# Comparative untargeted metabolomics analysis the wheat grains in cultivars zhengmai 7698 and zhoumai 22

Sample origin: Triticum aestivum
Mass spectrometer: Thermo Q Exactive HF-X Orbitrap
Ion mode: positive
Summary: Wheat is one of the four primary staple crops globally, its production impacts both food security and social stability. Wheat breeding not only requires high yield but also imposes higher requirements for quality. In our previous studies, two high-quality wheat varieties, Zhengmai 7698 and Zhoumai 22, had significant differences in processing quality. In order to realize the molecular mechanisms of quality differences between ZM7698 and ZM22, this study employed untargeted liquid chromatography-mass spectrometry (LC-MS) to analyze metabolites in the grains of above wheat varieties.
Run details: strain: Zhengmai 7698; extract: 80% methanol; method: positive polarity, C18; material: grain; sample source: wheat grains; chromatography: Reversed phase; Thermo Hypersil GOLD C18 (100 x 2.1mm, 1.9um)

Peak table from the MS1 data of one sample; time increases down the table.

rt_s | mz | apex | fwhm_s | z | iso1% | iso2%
73 | 712.6527 | 1.0e7 | 2 | - | - | -
73 | 610.7191 | 1.0e7 | 3 | - | - | -
73 | 794.6156 | 8.9e6 | 2 | - | - | -
73 | 190.9122 | 8.8e6 | 3 | - | - | -
73 | 462.7662 | 7.5e6 | 2 | - | - | -
73 | 796.6141 | 6.9e6 | 2 | - | - | -
73 | 694.6805 | 6.4e6 | 2 | - | - | -
73 | 878.5769 | 6.4e6 | 2 | 1 | 54 | 93
73 | 612.7173 | 6.2e6 | 2 | - | - | -
73 | 964.5368 | 4.9e6 | 2 | - | - | -
73 | 962.5381 | 4.6e6 | 2 | - | - | -
73 | 510.7837 | 4.5e6 | 3 | - | - | -
73 | 778.6419 | 4.3e6 | 2 | - | - | -
73 | 696.6789 | 4.2e6 | 2 | - | - | -
73 | 862.6038 | 3.8e6 | 2 | - | - | -
73 | 630.6896 | 3.6e6 | 2 | - | - | -
73 | 194.0330 | 3.5e6 | 5 | - | - | -
73 | 780.6399 | 3.3e6 | 2 | - | - | -
74 | 418.9537 | 1.0e7 | 2 | - | - | -
74 | 334.9922 | 7.2e6 | 2 | - | - | -
74 | 586.8766 | 4.8e6 | 1 | - | - | -
74 | 201.0162 | 3.3e6 | 4 | - | - | -
74 | 376.8955 | 2.3e7 | 2 | - | - | -
74 | 628.7795 | 1.7e7 | 2 | - | - | -
74 | 460.8568 | 1.5e7 | 2 | - | - | -
74 | 544.8181 | 1.2e7 | 2 | - | - | -
74 | 410.9857 | 1.2e7 | 5 | 1 | 13 | 16
74 | 532.7029 | 8.7e6 | 2 | - | - | -
74 | 534.7007 | 7.3e6 | 2 | - | - | -
74 | 549.0024 | 7.1e6 | 2 | - | - | -
74 | 294.9321 | 7.1e6 | 2 | - | - | -
74 | 632.9634 | 3.6e6 | 2 | - | - | -
74 | 235.0570 | 3.5e6 | 4 | - | - | -
74 | 449.0679 | 3.5e6 | 3 | - | - | -
74 | 419.0355 | 3.5e6 | 2 | - | - | -
75 | 280.8187 | 1.1e7 | 2 | - | - | -
75 | 282.8161 | 5.6e6 | 2 | - | - | -
75 | 528.8447 | 3.7e6 | 3 | - | - | -
76 | 219.0268 | 2.6e7 | 6 | 1 | 6 | 8
76 | 372.2356 | 2.1e7 | 2 | - | - | -
76 | 192.9989 | 1.5e7 | 4 | - | - | -
76 | 282.9053 | 1.3e7 | 3 | - | - | -
76 | 114.8929 | 1.2e7 | 3 | - | - | -
76 | 130.0976 | 1.2e7 | 3 | - | - | -
76 | 551.0891 | 1.0e7 | 3 | 1 | 14 | 16
76 | 246.1815 | 1.0e7 | 3 | - | - | -
76 | 158.0926 | 1.0e7 | 3 | - | - | -
76 | 452.9148 | 9.7e6 | 2 | - | - | -
76 | 356.8377 | 7.4e6 | 2 | - | - | -
76 | 363.0082 | 7.3e6 | 3 | - | - | -
76 | 116.0709 | 7.3e6 | 4 | - | - | -
76 | 284.9027 | 7.1e6 | 3 | - | - | -
76 | 454.9119 | 5.9e6 | 2 | - | - | -
76 | 411.0988 | 4.8e6 | 4 | 1 | 24 | -
76 | 259.9854 | 4.3e6 | 3 | - | - | -
76 | 187.1444 | 2.6e7 | 2 | - | - | -
76 | 266.1600 | 2.2e7 | 2 | 1 | 9 | -
76 | 212.8521 | 2.1e7 | 3 | - | - | -
76 | 174.8962 | 1.3e7 | 3 | - | - | -
76 | 373.0298 | 1.2e7 | 4 | 1 | 10 | -
76 | 110.0716 | 1.1e7 | 6 | - | - | -
76 | 247.9126 | 1.0e7 | 3 | - | - | -
76 | 217.1550 | 1.0e7 | 2 | - | - | -
76 | 291.9751 | 9.6e6 | 3 | - | - | -
76 | 170.0926 | 8.7e6 | 3 | - | - | -
76 | 209.9568 | 8.6e6 | 3 | - | - | -
76 | 723.1956 | 8.0e6 | 4 | 1 | 29 | 15
76 | 513.1232 | 7.6e6 | 4 | 1 | 14 | -
76 | 152.0708 | 6.5e6 | 2 | - | - | -
76 | 176.1163 | 6.5e6 | 4 | - | - | -
76 | 379.9662 | 6.2e6 | 3 | - | - | -
76 | 528.9449 | 6.1e6 | 2 | - | - | -
76 | 344.9058 | 5.8e6 | 2 | - | - | -
76 | 417.9220 | 5.8e6 | 2 | - | - | -
76 | 497.1447 | 5.5e6 | 3 | - | - | -
76 | 530.9426 | 5.0e6 | 2 | - | - | -
76 | 439.0386 | 4.8e6 | 3 | - | - | -
76 | 325.0397 | 4.5e6 | 2 | - | - | -
76 | 214.8502 | 4.4e6 | 3 | - | - | -
76 | 395.0589 | 4.4e6 | 4 | - | - | -
76 | 169.0973 | 4.2e6 | 2 | - | - | -
76 | 427.0761 | 4.1e6 | 4 | - | - | -
76 | 303.0612 | 3.6e6 | 3 | - | - | -
76 | 418.1557 | 3.5e6 | 4 | - | - | -
76 | 287.0837 | 3.4e6 | 3 | - | - | -
77 | 155.0428 | 1.1e7 | 4 | - | - | -
77 | 517.0125 | 1.0e7 | 3 | - | - | -
77 | 254.0192 | 9.8e6 | 4 | - | - | -
77 | 461.0459 | 5.7e6 | 5 | - | - | -
77 | 185.0325 | 5.4e6 | 3 | - | - | -
77 | 707.2217 | 4.0e6 | 5 | 1 | 28 | -
77 | 392.0392 | 3.8e6 | 2 | - | - | -
77 | 322.9696 | 6.6e6 | 3 | - | - | -
77 | 181.0709 | 4.9e6 | 3 | - | - | -
77 | 293.0270 | 4.0e6 | 4 | - | - | -
78 | 476.1608 | 1.7e7 | 4 | 1 | 22 | -
78 | 216.0634 | 1.1e7 | 4 | - | - | -
78 | 285.0138 | 1.0e7 | 3 | - | - | -
78 | 335.0738 | 7.4e6 | 4 | - | - | -
78 | 277.1397 | 4.8e6 | 4 | - | - | -
78 | 206.0555 | 4.4e6 | 4 | - | - | -
78 | 280.0922 | 2.6e7 | 3 | 1 | 10 | -
78 | 279.0478 | 1.8e7 | 4 | 1 | 11 | -
78 | 441.1766 | 1.6e7 | 2 | - | - | -
78 | 125.0000 | 1.4e7 | 4 | - | - | -
78 | 247.0580 | 1.0e7 | 4 | - | - | -
78 | 293.0844 | 7.5e6 | 3 | - | - | -
78 | 132.0657 | 4.9e6 | 3 | - | - | -
78 | 236.9926 | 4.8e6 | 3 | - | - | -
78 | 281.0633 | 4.0e6 | 3 | - | - | -
78 | 623.0988 | 3.9e6 | 5 | - | - | -
79 | 189.1348 | 2.3e7 | 3 | - | - | -
79 | 183.0865 | 1.7e7 | 5 | - | - | -
79 | 515.2132 | 1.2e7 | 2 | - | - | -
79 | 191.0319 | 1.1e7 | 3 | - | - | -
79 | 165.0759 | 1.1e7 | 4 | - | - | -
79 | 383.0952 | 8.4e6 | 3 | - | - | -
79 | 291.1300 | 5.5e6 | 3 | - | - | -
79 | 272.1342 | 4.3e6 | 3 | - | - | -
79 | 358.1751 | 4.3e6 | 2 | - | - | -
79 | 292.1978 | 4.1e6 | 4 | - | - | -
79 | 443.0752 | 4.0e6 | 2 | - | - | -
79 | 206.1026 | 3.9e6 | 3 | - | - | -
79 | 235.0217 | 3.8e6 | 3 | - | - | -
79 | 267.0388 | 3.6e6 | 3 | - | - | -
79 | 259.1074 | 3.5e6 | 3 | - | - | -
80 | 331.1169 | 1.0e7 | 3 | - | - | -
80 | 206.0460 | 9.9e6 | 4 | - | - | -
80 | 175.0579 | 9.3e6 | 4 | - | - | -
80 | 203.0529 | 8.0e6 | 6 | - | - | -
80 | 316.1170 | 7.6e6 | 3 | - | - | -
80 | 340.0811 | 6.5e6 | 3 | - | - | -
80 | 153.0759 | 5.7e6 | 7 | - | - | -
80 | 263.0741 | 4.0e6 | 4 | - | - | -
80 | 306.2138 | 3.8e6 | 2 | - | - | -
80 | 177.0621 | 3.7e6 | 5 | - | - | -
80 | 221.5313 | 1.0e7 | 6 | - | - | -
80 | 339.0986 | 9.4e6 | 2 | - | - | -
80 | 176.1032 | 7.3e6 | 3 | - | - | -
80 | 413.1448 | 7.2e6 | 2 | - | - | -
80 | 135.0652 | 6.1e6 | 7 | - | - | -
80 | 441.1645 | 3.7e6 | 1 | - | - | -
80 | 375.1891 | 2.5e7 | 3 | 1 | 19 | -
80 | 301.1525 | 8.1e6 | 2 | - | - | -
80 | 118.4290 | 4.9e6 | 2 | - | - | -
81 | 301.1427 | 1.1e7 | 3 | - | - | -
81 | 507.2791 | 7.7e6 | 1 | - | - | -
81 | 159.0766 | 5.1e6 | 4 | - | - | -
81 | 279.1918 | 3.3e6 | 2 | - | - | -
81 | 236.1625 | 9.9e6 | 3 | - | - | -
81 | 469.3229 | 8.3e6 | 1 | - | - | -
81 | 1390.8805 | 3.5e6 | 3 | - | - | -
81 | 439.1424 | 2.4e7 | 2 | 1 | 18 | -
81 | 564.2135 | 2.3e7 | 2 | 1 | 25 | -
81 | 549.2135 | 1.2e7 | 2 | 1 | 23 | -
81 | 166.0534 | 6.4e6 | 3 | - | - | -
81 | 195.5996 | 5.1e6 | 1 | - | - | -
81 | 104.0709 | 3.4e6 | 4 | - | - | -
81 | 221.5341 | 1.0e7 | 5 | - | - | -
82 | 489.1143 | 1.6e7 | 4 | 1 | 17 | -
82 | 638.2091 | 1.3e7 | 4 | - | - | -
82 | 814.2814 | 1.0e7 | 2 | - | - | -
82 | 506.2078 | 4.7e6 | 3 | - | - | -
82 | 799.2821 | 4.5e6 | 4 | - | - | -
82 | 594.2240 | 2.1e7 | 4 | 1 | 22 | -
82 | 624.2346 | 1.1e7 | 2 | - | - | -
82 | 608.2393 | 1.1e7 | 5 | - | - | -
82 | 462.1817 | 8.9e6 | 4 | - | - | -
82 | 270.1007 | 6.4e6 | 3 | - | - | -
82 | 433.1745 | 4.2e6 | 5 | - | - | -
82 | 310.1132 | 3.6e6 | 3 | - | - | -
83 | 144.0477 | 1.1e7 | 6 | - | - | -
83 | 248.1130 | 9.2e6 | 4 | - | - | -
83 | 501.1672 | 5.6e6 | 4 | - | - | -
83 | 192.0867 | 5.6e6 | 5 | - | - | -
83 | 112.0510 | 5.5e6 | 5 | - | - | -
83 | 124.0395 | 1.9e7 | 1 | - | - | -
83 | 446.1867 | 8.4e6 | 4 | - | - | -
83 | 504.1923 | 6.2e6 | 6 | - | - | -
83 | 255.1341 | 6.1e6 | 4 | - | - | -
83 | 432.1711 | 2.3e7 | 5 | - | - | -
83 | 122.0714 | 1.7e7 | 5 | - | - | -
83 | 204.0868 | 1.5e7 | 6 | - | - | -
83 | 266.1235 | 1.2e7 | 5 | 1 | 15 | -
83 | 134.0811 | 1.1e7 | 6 | - | - | -
83 | 505.1763 | 9.9e6 | 6 | - | - | -
83 | 414.1605 | 7.9e6 | 4 | - | - | -
83 | 186.0762 | 7.1e6 | 5 | - | - | -
83 | 488.1693 | 6.2e6 | 5 | - | - | -
83 | 472.1658 | 4.4e6 | 3 | - | - | -
83 | 261.0371 | 4.1e6 | 10 | - | - | -
83 | 175.1078 | 3.9e6 | 7 | - | - | -
83 | 343.1425 | 3.6e6 | 5 | - | - | -
83 | 457.1663 | 3.5e6 | 4 | - | - | -
83 | 768.2449 | 3.5e6 | 10 | - | - | -
83 | 475.1768 | 2.1e7 | 4 | 1 | 20 | -
83 | 203.1505 | 1.9e7 | 8 | - | - | -
83 | 867.2370 | 1.5e7 | 4 | 1 | 29 | 13
83 | 687.1744 | 7.4e6 | 4 | 1 | 31 | -
83 | 117.0550 | 6.4e6 | 23 | - | - | -
83 | 1029.2889 | 4.8e6 | 4 | - | - | -
83 | 222.0975 | 4.7e6 | 7 | - | - | -
83 | 235.0603 | 4.2e6 | 5 | - | - | -
83 | 261.1809 | 3.9e6 | 5 | - | - | -
83 | 258.1815 | 3.3e6 | 4 | - | - | -
84 | 667.2283 | 2.1e7 | 6 | 1 | 35 | -
84 | 685.2379 | 1.7e7 | 5 | - | - | -
84 | 343.1236 | 9.3e6 | 6 | - | - | -
84 | 307.1026 | 7.5e6 | 6 | - | - | -
84 | 276.1190 | 7.5e6 | 5 | - | - | -
84 | 1047.3011 | 5.9e6 | 4 | 1 | 53 | -
84 | 251.0762 | 5.8e6 | 5 | - | - | -
84 | 143.0815 | 5.1e6 | 5 | - | - | -
84 | 221.5387 | 3.7e6 | 10 | - | - | -
85 | 238.0922 | 2.6e7 | 5 | 1 | 13 | -
85 | 124.0395 | 2.5e7 | 5 | - | - | -
85 | 187.1078 | 2.3e7 | 5 | 1 | 9 | -
85 | 163.0601 | 2.1e7 | 6 | - | - | -
85 | 256.0816 | 1.4e7 | 6 | 1 | 13 | -
85 | 305.1343 | 1.4e7 | 6 | - | - | -
85 | 241.0706 | 1.3e7 | 6 | - | - | -
85 | 230.0960 | 1.2e7 | 5 | 1 | 19 | -
85 | 141.1022 | 1.2e7 | 5 | - | - | -
85 | 229.0708 | 1.1e7 | 6 | - | - | -
85 | 236.1494 | 1.1e7 | 5 | - | - | -
85 | 620.2396 | 1.1e7 | 5 | - | - | -
85 | 287.0795 | 1.1e7 | 5 | - | - | -
85 | 220.0817 | 9.9e6 | 5 | - | - | -
85 | 162.0761 | 9.8e6 | 7 | - | - | -
85 | 458.1866 | 9.0e6 | 4 | - | - | -
85 | 181.0495 | 8.3e6 | 9 | - | - | -
85 | 211.0601 | 6.0e6 | 5 | - | - | -
85 | 811.2719 | 5.2e6 | 4 | - | - | -
85 | 232.1181 | 5.1e6 | 6 | - | - | -
85 | 126.0662 | 4.7e6 | 5 | - | - | -
85 | 193.0497 | 4.7e6 | 6 | - | - | -
85 | 196.0818 | 4.3e6 | 5 | - | - | -
85 | 219.0976 | 4.3e6 | 5 | - | - | -
85 | 141.0182 | 4.3e6 | 8 | - | - | -
85 | 186.1061 | 4.3e6 | 5 | - | - | -
85 | 150.0775 | 4.2e6 | 4 | - | - | -
85 | 151.0390 | 4.2e6 | 8 | - | - | -
85 | 171.0765 | 4.0e6 | 5 | - | - | -
85 | 271.0812 | 2.4e7 | 7 | 1 | 16 | -
85 | 347.0948 | 2.3e7 | 6 | 1 | 15 | -
85 | 332.1339 | 2.3e7 | 5 | 1 | 19 | -
85 | 342.1394 | 2.0e7 | 6 | - | - | -
85 | 253.0707 | 1.5e7 | 5 | - | - | -
85 | 147.0957 | 1.3e7 | 5 | - | - | -
85 | 115.0392 | 1.2e7 | 9 | - | - | -
85 | 223.0601 | 1.0e7 | 6 | - | - | -
85 | 139.0389 | 1.0e7 | 9 | - | - | -
85 | 160.0969 | 9.0e6 | 7 | - | - | -
85 | 129.0547 | 9.0e6 | 11 | - | - | -
85 | 247.0813 | 8.9e6 | 6 | - | - | -
85 | 174.0762 | 8.6e6 | 8 | - | - | -
85 | 494.1867 | 8.1e6 | 6 | - | - | -
85 | 259.0813 | 6.8e6 | 6 | - | - | -
85 | 153.0547 | 6.7e6 | 209 | - | - | -
85 | 128.0707 | 6.6e6 | 10 | - | - | -
85 | 349.1351 | 5.2e6 | 4 | - | - | -
85 | 613.1606 | 5.1e6 | 11 | - | - | -
85 | 338.1015 | 5.1e6 | 5 | - | - | -
85 | 695.1785 | 4.5e6 | 4 | - | - | -
85 | 303.1552 | 4.5e6 | 5 | - | - | -
85 | 307.0834 | 4.2e6 | 10 | - | - | -
85 | 161.0921 | 4.2e6 | 5 | - | - | -
85 | 157.0973 | 4.1e6 | 6 | - | - | -
85 | 245.0593 | 4.0e6 | 5 | - | - | -
85 | 159.0653 | 4.0e6 | 8 | - | - | -
85 | 671.2002 | 3.8e6 | 8 | - | - | -
85 | 197.0481 | 3.8e6 | 5 | - | - | -
85 | 215.1392 | 3.7e6 | 7 | - | - | -
85 | 173.0922 | 3.5e6 | 5 | - | - | -
86 | 207.0653 | 2.5e7 | 6 | 1 | 13 | -
86 | 143.1179 | 2.5e7 | 5 | 1 | 10 | -
86 | 140.0468 | 1.6e7 | 7 | - | - | -
86 | 111.0443 | 1.5e7 | 8 | - | - | -
86 | 171.0652 | 1.4e7 | 5 | - | - | -
86 | 233.0590 | 1.3e7 | 5 | - | - | -
86 | 125.1075 | 1.3e7 | 4 | - | - | -
86 | 509.1477 | 1.2e7 | 6 | 1 | 24 | -
86 | 252.1090 | 1.1e7 | 6 | - | - | -
86 | 141.0546 | 9.7e6 | 7 | - | - | -
86 | 247.1765 | 8.4e6 | 4 | - | - | -
86 | 125.0235 | 7.9e6 | 26 | - | - | -
86 | 142.0863 | 7.7e6 | 6 | - | - | -
86 | 169.0496 | 7.5e6 | 12 | - | - | -
86 | 249.0760 | 6.0e6 | 5 | - | - | -
86 | 189.0548 | 6.0e6 | 5 | - | - | -
86 | 130.0977 | 5.0e6 | 6 | - | - | -
86 | 179.0704 | 4.7e6 | 6 | - | - | -
86 | 142.0321 | 4.6e6 | 5 | - | - | -
86 | 294.1182 | 4.4e6 | 5 | - | - | -
86 | 192.0419 | 4.2e6 | 5 | - | - | -
86 | 290.2186 | 4.1e6 | 3 | - | - | -
86 | 707.2215 | 3.9e6 | 10 | - | - | -
86 | 666.2444 | 3.7e6 | 7 | - | - | -
86 | 170.0574 | 3.7e6 | 5 | - | - | -
86 | 118.0925 | 2.2e7 | 6 | - | - | -
86 | 812.2592 | 1.8e7 | 5 | 1 | 32 | -
86 | 179.0486 | 1.6e7 | 5 | - | - | -
86 | 173.1398 | 1.2e7 | 5 | - | - | -
86 | 291.0642 | 1.0e7 | 5 | - | - | -
86 | 177.0547 | 9.6e6 | 6 | - | - | -
86 | 170.0812 | 9.5e6 | 6 | - | - | -
86 | 284.0989 | 9.4e6 | 5 | - | - | -
86 | 203.1392 | 6.2e6 | 6 | - | - | -
86 | 290.1347 | 6.2e6 | 5 | - | - | -
86 | 231.0653 | 6.2e6 | 6 | - | - | -
86 | 290.0805 | 6.0e6 | 5 | - | - | -
86 | 200.1282 | 5.9e6 | 7 | - | - | -
86 | 245.0769 | 5.6e6 | 6 | - | - | -
86 | 218.1025 | 5.0e6 | 5 | - | - | -
86 | 974.3139 | 4.8e6 | 5 | - | - | -
86 | 206.1025 | 4.5e6 | 7 | - | - | -
86 | 230.1520 | 4.5e6 | 6 | - | - | -
86 | 297.0970 | 4.0e6 | 4 | - | - | -
86 | 346.2335 | 4.0e6 | 6 | - | - | -
86 | 137.0597 | 3.9e6 | 26 | - | - | -
86 | 934.2950 | 3.6e6 | 3 | - | - | -
86 | 160.1081 | 3.4e6 | 4 | - | - | -
87 | 130.0864 | 1.9e7 | 7 | - | - | -
87 | 649.1943 | 1.9e7 | 8 | 1 | 26 | -
87 | 374.1081 | 8.3e6 | 6 | - | - | -
87 | 118.1116 | 8.1e6 | 3 | - | - | -
87 | 137.0458 | 5.9e6 | 5 | - | - | -
87 | 113.0236 | 5.1e6 | 193 | - | - | -
87 | 194.1178 | 4.9e6 | 6 | - | - | -
87 | 262.1286 | 4.9e6 | 5 | - | - | -
87 | 442.1917 | 4.4e6 | 5 | - | - | -
87 | 1036.3047 | 3.7e6 | 9 | 2 | 67 | -
87 | 158.1177 | 3.7e6 | 6 | - | - | -
87 | 679.2055 | 3.4e6 | 5 | - | - | -
87 | 256.1293 | 3.4e6 | 5 | - | - | -
87 | 251.0698 | 1.3e7 | 5 | 1 | 25 | -
87 | 188.0919 | 8.8e6 | 5 | - | - | -
87 | 143.0340 | 6.2e6 | 163 | - | - | -
87 | 851.2639 | 5.9e6 | 12 | 1 | 39 | -
87 | 674.2502 | 5.6e6 | 8 | - | - | -
88 | 277.2122 | 1.9e7 | 4 | 1 | 16 | -
88 | 684.2557 | 8.9e6 | 11 | - | - | -
88 | 744.2920 | 5.8e6 | 5 | 1 | 39 | -
88 | 784.3075 | 5.8e6 | 5 | - | - | -
88 | 1062.2568 | 5.7e6 | 11 | 1 | 61 | -
88 | 153.0407 | 4.8e6 | 6 | - | - | -
88 | 738.1510 | 3.7e6 | 12 | - | - | -
88 | 280.1390 | 3.7e6 | 6 | - | - | -
88 | 777.2376 | 3.6e6 | 10 | - | - | -
88 | 1026.3711 | 3.4e6 | 10 | - | - | -
89 | 146.1176 | 8.3e6 | 11 | - | - | -
89 | 139.0026 | 5.6e6 | 6 | - | - | -
89 | 129.0183 | 5.1e6 | 8 | - | - | -
89 | 322.1067 | 4.3e6 | 5 | - | - | -
89 | 784.2206 | 7.1e6 | 9 | 2 | 65 | -
89 | 1031.3293 | 4.2e6 | 8 | 1 | 50 | -
89 | 1028.3181 | 3.8e6 | 10 | 2 | 80 | -
90 | 900.2038 | 5.8e6 | 11 | 1 | 52 | -
90 | 294.0033 | 5.2e6 | 7 | - | - | -
90 | 703.1943 | 7.2e6 | 8 | 2 | 59 | -
90 | 623.1687 | 4.2e6 | 7 | 2 | 57 | -
91 | 558.0877 | 1.5e7 | 22 | - | - | -
91 | 533.1554 | 6.4e6 | 6 | 2 | 46 | -
91 | 857.2616 | 3.5e6 | 10 | 1 | 42 | -
91 | 541.1416 | 3.4e6 | 8 | 2 | 44 | -
92 | 686.2500 | 2.2e7 | 6 | 1 | 31 | 9
92 | 614.1829 | 1.2e7 | 7 | 2 | 58 | -
92 | 451.1096 | 1.1e7 | 8 | 2 | 38 | -
92 | 695.2083 | 1.1e7 | 8 | 2 | 54 | -
92 | 776.2344 | 1.0e7 | 9 | 2 | 62 | -
92 | 532.1361 | 8.9e6 | 10 | 2 | 40 | -
92 | 452.1099 | 8.4e6 | 8 | 2 | 44 | -
92 | 605.1765 | 8.4e6 | 11 | 2 | 47 | -
92 | 622.1682 | 6.5e6 | 7 | 2 | 47 | -
92 | 435.1346 | 6.2e6 | 7 | 2 | 39 | -
92 | 370.0832 | 5.7e6 | 9 | 2 | 30 | -
92 | 533.1361 | 5.3e6 | 9 | 2 | 57 | -
92 | 704.1928 | 4.6e6 | 8 | 2 | 65 | -
92 | 445.0486 | 4.0e6 | 12 | - | - | -
92 | 516.1615 | 3.9e6 | 10 | - | - | -
92 | 453.1079 | 3.6e6 | 9 | - | - | -
92 | 362.0969 | 2.1e7 | 8 | 2 | 28 | -
92 | 427.0760 | 9.2e6 | 12 | 1 | 15 | -
92 | 411.0984 | 4.1e6 | 13 | - | - | -
93 | 165.0548 | 2.4e7 | 8 | 1 | 11 | -
93 | 119.0494 | 1.1e7 | 8 | - | - | -
93 | 147.0441 | 8.4e6 | 8 | - | - | -
93 | 277.0015 | 6.3e6 | 17 | - | - | -
93 | 367.0816 | 3.6e6 | 12 | - | - | -
93 | 200.0443 | 5.5e6 | 10 | - | - | -
94 | 150.0584 | 1.7e7 | 9 | 1 | 7 | -
95 | 191.0390 | 6.4e6 | 11 | - | - | -
95 | 258.0498 | 5.7e6 | 13 | - | - | -
95 | 133.0318 | 5.4e6 | 11 | - | - | -
95 | 264.0766 | 4.7e6 | 17 | - | - | -
95 | 306.0034 | 4.3e6 | 27 | - | - | -
96 | 233.0640 | 4.4e6 | 7 | - | - | -
100 | 234.9538 | 4.7e6 | 9 | - | - | -
101 | 157.0108 | 1.1e7 | 10 | - | - | -
101 | 280.0515 | 7.9e6 | 17 | - | - | -
